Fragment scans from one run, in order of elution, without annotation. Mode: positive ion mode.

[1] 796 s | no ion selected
442.417: 64, 502.241: 289,
504.418: 70, 516.372: 248,
528.164: 141, 530.299: 174,
532.250: 59, 539.083: 130,
653.499: 108, 679.284: 65,
680.365: 803, 681.384: 173,
682.459: 55, 735.383: 111,
737.532: 391, 738.466: 228,
739.529: 96, 740.447: 374,
741.458: 219, 752.423: 143,
765.626: 65, 766.457: 999,
767.465: 386, 768.534: 406,
781.485: 63, 788.557: 77,
789.691: 89, 792.703: 62,
794.437: 390, 795.515: 145,
796.579: 80, 812.461: 154,
813.538: 70, 814.507: 106,
816.664: 117, 905.501: 78

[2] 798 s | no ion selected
472.266: 59, 502.372: 301,
503.398: 90, 516.237: 172,
528.390: 95, 530.209: 122,
653.333: 159, 654.460: 74,
680.456: 790, 681.443: 265,
732.251: 66, 736.736: 97,
737.498: 584, 738.529: 164,
739.373: 146, 740.458: 478,
741.454: 91, 752.659: 100,
765.400: 117, 766.512: 999,
767.576: 394, 768.509: 199,
769.445: 119, 788.445: 208,
789.493: 97, 792.617: 109,
794.563: 311, 795.524: 108,
812.524: 124, 819.600: 65,
834.614: 63, 839.426: 97,
840.576: 129, 944.000: 96,
982.833: 75, 995.584: 60

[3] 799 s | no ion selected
502.086: 182, 510.503: 103,
516.208: 256, 528.311: 247,
530.369: 142, 653.409: 206,
654.567: 80, 679.374: 153,
680.371: 799, 681.384: 518,
682.215: 152, 736.612: 66,
737.580: 321, 738.480: 182,
739.481: 203, 740.490: 584,
741.460: 186, 752.563: 67,
754.348: 64, 756.464: 66,
764.453: 66, 765.405: 329,
766.542: 999, 767.489: 466,
768.355: 191, 768.917: 71,
769.460: 99, 788.392: 128,
793.556: 152, 794.526: 230,
795.576: 169, 812.474: 168,
816.514: 205, 838.337: 197,
854.557: 97, 870.430: 73

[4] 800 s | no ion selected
472.261: 95, 502.236: 422,
503.363: 58, 516.242: 458,
528.472: 101, 530.244: 103,
551.752: 60, 653.440: 102,
679.386: 61, 680.379: 999,
681.356: 351, 682.414: 70,
737.651: 277, 738.532: 60,
739.628: 89, 740.444: 627,
741.423: 63, 752.546: 146,
754.456: 66, 764.490: 69,
765.539: 116, 766.460: 965,
767.499: 459, 768.489: 121,
770.807: 74, 781.363: 59,
782.473: 71, 788.482: 100,
792.560: 127, 794.554: 407,
795.390: 152, 811.364: 101,
816.454: 113, 817.675: 58,
840.554: 113, 864.094: 75

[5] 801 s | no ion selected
481.750: 66, 502.278: 258,
516.166: 303, 517.191: 124,
528.264: 149, 530.291: 121,
561.503: 73, 653.466: 286,
654.564: 127, 679.273: 92,
680.370: 675, 681.381: 295,
737.482: 388, 738.604: 133,
739.478: 138, 740.470: 469,
741.382: 139, 752.457: 81,
763.546: 93, 765.503: 150,
766.435: 999, 767.470: 381,
768.570: 242, 769.413: 82,
780.544: 116, 787.398: 85,
788.318: 110, 792.338: 132,
793.539: 71, 794.622: 151,
797.790: 73, 812.517: 111,
814.614: 113, 815.464: 134,
816.420: 156, 818.571: 82

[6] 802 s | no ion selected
472.184: 77, 502.237: 253,
516.234: 161, 517.432: 76,
528.397: 163, 530.236: 129,
653.497: 175, 654.361: 65,
680.375: 531, 681.332: 389,
682.589: 128, 737.533: 237,
738.463: 185, 739.595: 106,
740.555: 330, 741.439: 342,
742.591: 223, 765.549: 113,
766.512: 999, 767.447: 558,
768.607: 175, 780.623: 87,
782.560: 113, 784.582: 66,
788.528: 109, 792.507: 104,
794.553: 177, 795.502: 123,
812.449: 217, 813.632: 235,
816.533: 124, 817.817: 138,
832.566: 112, 834.366: 92,
840.931: 82, 860.617: 93

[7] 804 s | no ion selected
472.318: 106, 502.220: 230,
504.346: 94, 516.221: 376,
517.308: 103, 528.357: 168,
529.185: 110, 530.308: 137,
540.167: 101, 653.437: 125,
654.429: 96, 680.416: 704,
681.417: 274, 706.709: 89,
724.539: 86, 737.532: 413,
738.517: 226, 739.356: 132,
740.476: 381, 741.507: 311,
751.517: 86, 765.617: 95,
766.542: 999, 767.534: 438,
768.589: 235, 781.459: 99,
782.350: 99, 788.473: 270,
792.604: 182, 794.495: 340,
805.592: 117, 812.397: 235,
813.593: 93, 816.491: 209,
840.514: 148, 842.340: 83

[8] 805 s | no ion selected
472.037: 175, 502.235: 384,
503.454: 77, 516.383: 183,
528.360: 112, 530.208: 87,
644.584: 93, 653.485: 172,
680.348: 867, 681.279: 409,
682.452: 94, 736.362: 144,
737.407: 188, 738.502: 311,
739.489: 78, 740.453: 430,
741.588: 133, 751.658: 102,
765.468: 120, 766.471: 999,
767.429: 339, 768.420: 208,
769.607: 95, 772.755: 69,
781.514: 83, 782.519: 71,
788.586: 191, 793.536: 107,
794.615: 217, 795.480: 119,
812.451: 157, 816.664: 82,
817.620: 84, 821.909: 75,
838.577: 70, 842.415: 90

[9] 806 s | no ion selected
472.263: 57, 502.312: 303,
503.227: 61, 516.244: 330,
528.109: 156, 530.397: 211,
653.440: 206, 654.286: 59,
679.236: 145, 680.364: 510,
681.163: 62, 681.692: 65,
723.360: 66, 724.473: 105,
737.558: 141, 738.445: 71,
740.421: 477, 741.441: 135,
752.394: 68, 765.524: 91,
766.522: 999, 767.530: 459,
768.435: 177, 770.770: 57,
788.435: 287, 792.417: 116,
793.571: 72, 794.481: 216,
812.572: 125, 813.569: 109,
814.641: 99, 816.495: 192,
817.540: 87, 838.462: 70,
842.727: 60, 861.319: 83

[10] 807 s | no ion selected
502.189: 226, 503.273: 112,
516.222: 305, 528.322: 174,
530.342: 101, 531.219: 84,
653.095: 110, 653.643: 138,
679.386: 73, 680.341: 831,
681.348: 260, 737.592: 160,
738.569: 156, 739.637: 177,
740.523: 322, 741.496: 189,
765.400: 136, 766.502: 999,
767.508: 239, 768.442: 264,
782.168: 78, 788.425: 272,
789.605: 183, 792.428: 190,
793.365: 103, 794.452: 526,
812.453: 260, 813.479: 97,
814.517: 228, 816.423: 245,
832.573: 78, 834.529: 90,
840.469: 129, 860.689: 121,
864.385: 79, 969.221: 75

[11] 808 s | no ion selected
472.236: 101, 499.085: 114,
502.305: 102, 503.180: 68,
516.371: 179, 517.414: 67,
528.319: 77, 550.248: 67,
581.834: 73, 653.494: 86,
680.339: 682, 681.428: 371,
682.277: 189, 735.503: 150,
737.510: 202, 738.448: 115,
739.359: 119, 740.526: 359,
741.419: 127, 753.722: 69,
764.525: 67, 765.541: 123,
766.506: 999, 767.473: 291,
768.540: 175, 788.451: 201,
789.645: 65, 792.432: 93,
793.632: 81, 794.572: 153,
795.587: 71, 796.600: 114,
812.506: 83, 814.524: 68,
816.544: 112, 840.415: 104

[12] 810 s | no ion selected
472.191: 105, 473.369: 155,
502.198: 413, 503.487: 111,
516.142: 266, 517.240: 91,
528.142: 276, 653.467: 111,
679.461: 91, 680.431: 904,
681.436: 638, 682.406: 92,
736.583: 78, 737.536: 436,
738.568: 145, 740.482: 348,
741.484: 460, 742.536: 135,
766.526: 999, 767.511: 556,
768.588: 122, 769.489: 244,
789.447: 83, 790.767: 80,
792.709: 89, 794.475: 357,
795.781: 128, 811.740: 136,
812.403: 129, 813.608: 108,
814.674: 88, 816.452: 223,
818.516: 82, 838.182: 173,
840.611: 112, 841.540: 264

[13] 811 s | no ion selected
502.360: 165, 516.347: 115,
528.332: 90, 653.474: 199,
654.563: 87, 679.417: 109,
680.336: 999, 681.359: 273,
682.465: 117, 737.495: 153,
738.520: 189, 740.434: 534,
742.425: 86, 752.582: 93,
765.501: 107, 766.501: 829,
767.465: 625, 768.510: 224,
769.508: 76, 788.476: 82,
792.447: 102, 793.491: 87,
794.474: 205, 795.505: 125,
796.544: 109, 812.517: 199,
814.462: 103, 815.502: 110,
816.546: 208, 817.480: 73,
819.472: 92, 826.532: 86,
839.557: 75, 840.596: 101,
841.317: 98, 848.608: 149

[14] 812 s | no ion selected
473.667: 60, 494.919: 72,
501.150: 75, 502.269: 297,
503.365: 89, 516.240: 285,
517.572: 134, 528.223: 127,
530.300: 172, 680.342: 999,
681.346: 314, 682.422: 193,
724.566: 117, 737.534: 165,
738.560: 208, 739.530: 137,
740.481: 246, 741.431: 77,
752.406: 115, 766.534: 724,
767.481: 504, 768.520: 283,
788.526: 221, 789.606: 80,
792.554: 106, 793.574: 138,
794.449: 198, 795.501: 89,
802.000: 63, 812.627: 165,
813.402: 105, 816.490: 130,
838.319: 94, 891.417: 114,
942.333: 96, 962.167: 73

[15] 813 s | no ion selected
472.310: 73, 502.203: 361,
503.330: 102, 516.123: 268,
528.263: 290, 653.405: 178,
679.117: 182, 680.350: 941,
681.359: 329, 735.483: 96,
737.500: 300, 738.629: 154,
740.475: 414, 741.503: 194,
742.366: 147, 753.444: 102,
765.499: 112, 766.479: 999,
767.528: 508, 768.544: 289,
780.570: 70, 783.704: 78,
788.615: 113, 793.469: 93,
794.568: 301, 795.452: 110,
796.418: 81, 811.693: 72,
812.542: 103, 813.403: 111,
816.539: 78, 822.447: 100,
832.602: 89, 838.551: 73,
840.397: 71, 903.417: 68

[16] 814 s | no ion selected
472.257: 78, 502.184: 212,
516.326: 223, 517.382: 67,
528.305: 215, 531.398: 74,
653.399: 144, 680.314: 755,
681.306: 328, 682.391: 79,
724.490: 67, 737.513: 206,
739.492: 136, 740.449: 338,
741.438: 135, 742.793: 63,
753.485: 71, 757.496: 78,
765.550: 172, 766.485: 999,
767.621: 256, 768.537: 239,
780.455: 130, 782.554: 184,
788.388: 125, 792.529: 116,
793.659: 94, 794.497: 198,
795.573: 114, 812.641: 66,
816.425: 148, 818.417: 63,
820.535: 72, 822.577: 66,
838.481: 154, 840.409: 85

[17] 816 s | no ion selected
472.032: 61, 502.213: 158,
503.252: 195, 516.214: 228,
528.149: 154, 530.341: 224,
653.458: 196, 680.332: 741,
681.353: 331, 726.461: 85,
735.551: 66, 737.414: 181,
738.687: 171, 740.591: 147,
741.359: 124, 764.544: 56,
765.587: 196, 766.506: 999,
767.520: 287, 768.454: 223,
782.381: 66, 782.925: 77,
783.475: 80, 788.302: 118,
794.306: 240, 794.827: 98,
795.676: 134, 796.482: 62,
810.540: 59, 811.571: 69,
812.629: 118, 813.310: 99,
816.634: 153, 817.543: 62,
838.450: 76, 840.672: 67

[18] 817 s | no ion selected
502.200: 295, 503.429: 59,
516.340: 249, 528.401: 87,
529.068: 70, 529.584: 64,
653.286: 195, 672.211: 65,
679.433: 67, 680.342: 733,
681.300: 576, 682.396: 115,
737.654: 293, 738.577: 233,
739.480: 84, 740.347: 353,
741.530: 131, 754.574: 60,
764.533: 82, 765.533: 53,
766.510: 999, 767.491: 391,
779.670: 74, 782.583: 101,
788.465: 177, 789.522: 60,
790.423: 125, 792.529: 74,
793.734: 72, 794.607: 270,
795.748: 64, 798.744: 63,
811.493: 127, 812.499: 85,
813.448: 57, 816.586: 101

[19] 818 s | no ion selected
502.271: 162, 504.321: 70,
516.289: 230, 517.346: 112,
528.185: 113, 530.301: 175,
632.084: 94, 653.458: 157,
679.455: 150, 680.331: 728,
681.439: 385, 737.631: 211,
738.463: 122, 739.587: 69,
740.467: 458, 741.455: 195,
752.712: 86, 765.628: 84,
766.444: 999, 767.522: 310,
768.533: 100, 769.639: 188,
781.657: 70, 788.569: 93,
789.532: 139, 790.461: 90,
792.424: 105, 794.543: 148,
795.509: 172, 812.385: 218,
813.398: 128, 816.573: 221,
832.432: 93, 838.464: 67,
840.716: 130, 842.691: 74

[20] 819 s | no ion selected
472.144: 101, 501.161: 129,
502.065: 324, 515.248: 89,
516.275: 481, 517.256: 161,
530.304: 139, 574.518: 110,
652.333: 85, 653.312: 140,
679.416: 204, 680.353: 923,
681.338: 619, 737.483: 292,
738.587: 258, 739.350: 185,
740.459: 365, 741.553: 170,
742.538: 125, 765.561: 159,
766.461: 999, 767.431: 308,
768.518: 420, 769.499: 70,
782.547: 92, 788.527: 91,
790.835: 71, 792.445: 152,
793.573: 194, 794.512: 318,
795.670: 151, 812.614: 84,
813.459: 93, 816.641: 78,
838.344: 136, 840.581: 111

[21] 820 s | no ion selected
472.180: 109, 502.300: 130,
503.289: 71, 504.370: 73,
516.240: 231, 517.243: 129,
518.397: 73, 528.034: 155,
653.281: 190, 654.458: 140,
680.410: 962, 681.465: 314,
682.360: 239, 714.429: 97,
737.576: 79, 738.351: 192,
739.353: 151, 740.432: 553,
741.503: 96, 752.428: 93,
766.433: 999, 767.351: 448,
768.463: 330, 769.469: 102,
781.336: 80, 782.499: 106,
788.440: 275, 792.461: 98,
794.585: 384, 795.502: 112,
812.435: 135, 814.509: 116,
816.568: 172, 818.449: 68,
832.489: 79, 890.419: 78

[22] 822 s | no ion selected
502.310: 165, 503.452: 140,
516.251: 378, 517.159: 70,
529.215: 66, 530.272: 249,
621.835: 121, 624.917: 104,
653.459: 116, 680.408: 999,
681.374: 387, 682.493: 185,
737.634: 147, 738.647: 350,
739.495: 224, 740.453: 322,
741.463: 91, 748.834: 73,
750.560: 85, 752.449: 65,
753.727: 70, 754.774: 67,
759.256: 78, 765.555: 86,
766.478: 874, 767.514: 409,
768.490: 255, 779.458: 71,
794.495: 198, 795.596: 97,
799.428: 65, 812.643: 189,
814.415: 88, 816.586: 137,
841.481: 93, 889.750: 83

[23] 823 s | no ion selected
502.129: 171, 516.270: 323,
517.278: 89, 529.107: 75,
530.107: 151, 550.259: 101,
653.584: 184, 673.250: 90,
680.321: 672, 681.439: 299,
726.755: 56, 737.557: 319,
738.680: 349, 739.680: 59,
740.465: 315, 741.533: 160,
752.679: 59, 764.568: 76,
765.510: 129, 766.488: 999,
767.486: 397, 768.378: 124,
783.889: 61, 788.508: 130,
790.502: 67, 794.528: 268,
795.570: 82, 796.522: 70,
798.483: 60, 812.378: 123,
813.539: 137, 814.432: 148,
816.475: 121, 818.398: 73,
840.429: 153, 938.334: 91

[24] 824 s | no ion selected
442.500: 57, 472.349: 109,
501.191: 55, 502.184: 185,
503.270: 133, 516.143: 398,
528.343: 83, 653.369: 155,
654.375: 59, 680.351: 594,
681.275: 281, 682.498: 78,
737.485: 175, 739.506: 94,
740.529: 439, 741.586: 109,
753.568: 95, 764.581: 65,
765.477: 107, 766.479: 999,
767.524: 362, 768.552: 150,
769.542: 61, 788.441: 190,
789.750: 53, 791.805: 59,
792.428: 60, 794.590: 188,
796.579: 61, 812.360: 67,
813.487: 61, 814.609: 73,
816.375: 329, 823.747: 51,
832.606: 55, 844.462: 51

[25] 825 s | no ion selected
502.167: 360, 516.251: 196,
528.243: 93, 529.170: 84,
530.039: 60, 572.255: 53,
653.449: 195, 680.391: 999,
681.353: 89, 682.424: 72,
737.515: 324, 738.630: 182,
739.473: 118, 740.464: 455,
741.452: 198, 752.700: 67,
753.389: 71, 758.002: 71,
765.308: 63, 766.459: 916,
767.626: 238, 768.422: 258,
783.506: 57, 788.620: 89,
790.532: 108, 794.522: 251,
795.601: 103, 803.990: 98,
814.485: 109, 816.607: 82,
817.546: 75, 821.587: 83,
838.445: 106, 840.432: 92,
841.418: 58, 912.267: 80

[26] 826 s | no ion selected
472.200: 45, 502.317: 279,
516.206: 247, 528.251: 138,
529.159: 49, 530.276: 86,
652.622: 46, 653.453: 62,
680.296: 575, 681.405: 159,
682.380: 82, 702.669: 61,
737.646: 150, 738.536: 125,
739.450: 75, 740.459: 267,
741.450: 157, 750.652: 52,
764.581: 48, 765.510: 65,
766.484: 999, 767.530: 214,
768.394: 127, 769.484: 87,
781.043: 147, 789.433: 46,
792.481: 66, 794.464: 67,
795.480: 72, 812.411: 202,
814.504: 69, 815.639: 115,
816.641: 72, 817.866: 49,
838.604: 65, 839.605: 71

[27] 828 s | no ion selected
472.056: 90, 502.261: 226,
516.158: 340, 517.298: 108,
528.079: 130, 530.187: 126,
531.218: 62, 614.339: 53,
653.371: 90, 654.661: 82,
675.167: 51, 679.467: 104,
680.401: 703, 681.460: 298,
682.362: 82, 737.461: 215,
738.538: 119, 739.448: 64,
740.453: 400, 742.578: 59,
766.555: 999, 767.478: 417,
768.519: 300, 780.570: 52,
788.573: 217, 789.447: 117,
792.649: 110, 793.539: 107,
794.607: 64, 795.737: 70,
798.279: 68, 812.411: 120,
814.539: 69, 816.394: 128,
825.167: 52, 840.393: 78

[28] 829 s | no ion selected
472.192: 103, 502.150: 412,
516.101: 373, 517.324: 122,
528.401: 114, 544.334: 105,
614.583: 103, 653.310: 218,
662.000: 110, 679.485: 140,
680.350: 940, 681.322: 534,
737.561: 233, 738.529: 237,
739.361: 161, 740.407: 912,
741.447: 267, 751.766: 112,
756.304: 177, 765.567: 193,
766.558: 999, 767.532: 376,
768.441: 230, 769.670: 97,
781.650: 112, 788.379: 287,
792.443: 101, 793.473: 251,
794.613: 278, 812.561: 232,
813.489: 239, 814.479: 324,
816.534: 210, 817.578: 209,
840.585: 151, 963.084: 142

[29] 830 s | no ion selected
472.109: 120, 502.194: 237,
503.075: 165, 516.220: 330,
517.119: 171, 528.208: 108,
530.213: 191, 653.498: 94,
654.750: 75, 680.386: 828,
681.421: 477, 712.414: 73,
736.326: 121, 737.487: 222,
738.468: 217, 739.415: 223,
740.476: 684, 741.521: 129,
754.560: 86, 765.546: 127,
766.474: 999, 767.466: 355,
768.489: 279, 781.418: 96,
788.612: 212, 791.433: 166,
792.412: 131, 793.330: 83,
794.600: 220, 795.604: 196,
817.619: 99, 832.492: 87,
840.400: 110, 848.501: 72,
939.753: 102, 945.333: 70

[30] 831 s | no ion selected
442.836: 102, 472.187: 198,
502.334: 221, 516.220: 342,
517.210: 118, 528.255: 117,
530.339: 175, 653.501: 138,
680.325: 999, 681.427: 330,
682.491: 109, 737.531: 200,
738.696: 121, 739.503: 148,
740.472: 430, 741.508: 171,
752.601: 61, 765.613: 76,
766.516: 824, 767.493: 439,
768.520: 197, 788.427: 277,
790.428: 110, 792.561: 257,
793.624: 101, 794.427: 405,
795.648: 209, 809.426: 66,
812.496: 115, 814.500: 74,
815.587: 201, 816.424: 195,
817.586: 136, 840.725: 95,
860.730: 76, 954.835: 92

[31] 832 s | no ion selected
501.230: 75, 502.201: 420,
516.129: 457, 528.135: 136,
530.308: 203, 653.571: 77,
679.415: 74, 680.402: 759,
681.494: 403, 736.372: 112,
737.470: 278, 739.395: 130,
740.469: 592, 741.664: 205,
748.241: 80, 753.391: 68,
764.461: 115, 765.571: 84,
766.535: 999, 767.476: 634,
768.597: 195, 769.564: 78,
780.453: 134, 782.484: 88,
788.533: 204, 792.534: 109,
794.617: 182, 810.647: 78,
812.418: 460, 816.576: 130,
817.649: 83, 840.389: 153,
841.545: 93, 884.768: 167,
888.179: 121, 913.753: 76

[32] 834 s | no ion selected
450.834: 154, 472.170: 94,
502.276: 433, 503.283: 82,
516.182: 306, 517.331: 83,
528.288: 69, 530.415: 82,
680.364: 785, 681.379: 423,
737.479: 322, 738.494: 181,
740.454: 351, 741.441: 127,
742.441: 78, 743.478: 65,
752.692: 61, 765.587: 88,
766.455: 999, 767.593: 358,
768.403: 180, 769.459: 174,
776.302: 69, 782.661: 82,
788.465: 68, 789.387: 131,
791.833: 64, 793.008: 66,
794.569: 284, 812.539: 193,
813.538: 111, 814.509: 68,
816.416: 196, 817.546: 74,
833.584: 70, 887.482: 127

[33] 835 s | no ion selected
472.253: 93, 502.205: 179,
503.154: 85, 516.234: 330,
528.324: 89, 653.335: 116,
654.576: 58, 680.303: 809,
681.391: 221, 682.413: 87,
696.280: 83, 737.413: 175,
738.560: 157, 739.639: 59,
740.429: 451, 741.401: 116,
752.643: 60, 765.414: 110,
766.444: 999, 767.491: 306,
768.456: 205, 769.429: 89,
788.547: 144, 792.644: 201,
793.460: 59, 794.400: 254,
796.592: 53, 800.335: 83,
812.619: 199, 813.481: 142,
816.588: 159, 817.497: 68,
821.322: 67, 840.550: 103,
841.679: 61, 888.590: 93

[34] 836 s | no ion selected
473.335: 81, 500.141: 83,
502.223: 369, 503.153: 94,
516.308: 204, 517.288: 86,
530.231: 158, 552.335: 82,
653.474: 145, 679.222: 132,
680.421: 559, 681.348: 341,
682.584: 77, 726.556: 76,
735.570: 86, 737.567: 330,
738.577: 154, 739.404: 172,
740.466: 570, 741.462: 244,
742.569: 77, 766.438: 999,
767.559: 413, 768.528: 100,
782.658: 70, 788.584: 73,
792.451: 111, 794.481: 163,
795.498: 121, 812.484: 127,
813.475: 101, 814.511: 73,
816.723: 147, 840.481: 92,
845.478: 111, 914.084: 82

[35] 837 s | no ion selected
472.329: 112, 502.085: 326,
516.253: 339, 528.135: 68,
643.170: 85, 653.373: 179,
680.367: 999, 681.391: 326,
682.648: 107, 726.329: 109,
737.568: 297, 738.714: 173,
739.644: 161, 740.362: 449,
741.541: 164, 752.606: 99,
764.448: 66, 765.431: 73,
766.486: 792, 767.516: 553,
768.358: 80, 779.985: 92,
788.435: 146, 793.565: 246,
794.412: 137, 795.518: 68,
799.250: 84, 806.667: 94,
812.619: 153, 814.507: 94,
816.580: 151, 832.328: 66,
838.492: 120, 840.534: 114,
900.086: 89, 924.509: 73

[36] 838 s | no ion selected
471.908: 81, 502.330: 319,
503.343: 95, 516.362: 344,
528.261: 105, 530.272: 153,
601.591: 66, 653.380: 131,
679.395: 94, 680.319: 979,
681.339: 286, 737.616: 276,
738.446: 181, 739.456: 91,
740.542: 235, 741.488: 233,
764.681: 64, 765.634: 62,
766.514: 999, 767.485: 492,
768.581: 113, 788.472: 68,
789.651: 70, 790.457: 104,
792.484: 114, 794.536: 316,
797.835: 84, 808.387: 88,
812.459: 109, 813.489: 64,
814.635: 81, 815.557: 90,
816.716: 70, 817.613: 86,
819.885: 90, 840.482: 159

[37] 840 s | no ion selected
472.332: 123, 488.069: 76,
502.193: 373, 503.142: 127,
516.152: 320, 528.136: 160,
529.243: 97, 530.362: 158,
531.331: 92, 653.425: 124,
680.348: 999, 681.479: 347,
726.834: 121, 737.499: 155,
738.533: 194, 739.425: 74,
740.439: 296, 752.624: 171,
755.722: 73, 766.546: 920,
767.470: 442, 768.533: 339,
769.445: 160, 788.464: 132,
789.566: 82, 792.487: 152,
794.481: 283, 795.477: 241,
802.770: 66, 808.497: 95,
812.547: 220, 814.531: 107,
817.617: 73, 820.285: 171,
856.694: 66, 860.933: 79

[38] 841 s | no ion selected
472.222: 123, 502.212: 219,
503.359: 125, 516.190: 237,
517.290: 129, 528.277: 177,
529.377: 87, 530.216: 114,
544.677: 77, 653.356: 62,
679.511: 120, 680.414: 756,
681.337: 316, 689.518: 56,
737.551: 210, 738.515: 87,
739.570: 56, 740.495: 427,
741.490: 152, 765.480: 168,
766.573: 999, 767.560: 442,
768.449: 162, 782.435: 57,
788.451: 89, 791.464: 80,
792.681: 58, 794.629: 165,
795.496: 145, 812.436: 326,
814.507: 164, 816.547: 186,
840.680: 134, 841.467: 76,
844.659: 57, 868.355: 69

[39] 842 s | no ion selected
407.833: 140, 409.171: 263,
425.169: 259, 432.157: 999,
433.337: 121, 437.250: 107,
443.089: 68, 444.217: 181,
445.500: 215, 456.333: 157,
458.036: 403, 464.104: 200,
468.086: 76, 472.307: 136,
475.586: 182, 477.500: 161,
485.287: 182, 486.202: 601,
487.409: 159, 488.395: 411,
489.877: 98, 494.739: 108,
508.204: 914, 509.562: 188,
517.281: 67, 528.259: 126,
529.418: 98, 531.877: 497,
532.406: 357, 533.169: 357,
534.352: 121, 562.167: 346,
564.750: 68, 571.938: 445,
580.500: 183, 581.250: 84

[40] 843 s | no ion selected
423.341: 148, 425.083: 115,
428.833: 80, 432.202: 685,
433.157: 77, 434.250: 267,
439.135: 155, 455.168: 225,
458.213: 369, 460.339: 75,
465.501: 237, 468.109: 126,
468.984: 75, 470.359: 191,
483.502: 244, 484.373: 105,
486.227: 336, 487.254: 107,
489.407: 157, 490.000: 86,
494.255: 79, 498.750: 132,
501.501: 94, 508.166: 467,
509.331: 214, 514.275: 131,
517.000: 138, 528.250: 322,
532.148: 999, 533.360: 188,
536.294: 344, 549.375: 194,
549.918: 162, 555.921: 79,
566.316: 242, 599.501: 95

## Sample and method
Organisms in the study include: Homo sapiens, Mus musculus
Mass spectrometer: TSQ Altis
Sample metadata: chromatography: None (Direct infusion); material: Brain
Title: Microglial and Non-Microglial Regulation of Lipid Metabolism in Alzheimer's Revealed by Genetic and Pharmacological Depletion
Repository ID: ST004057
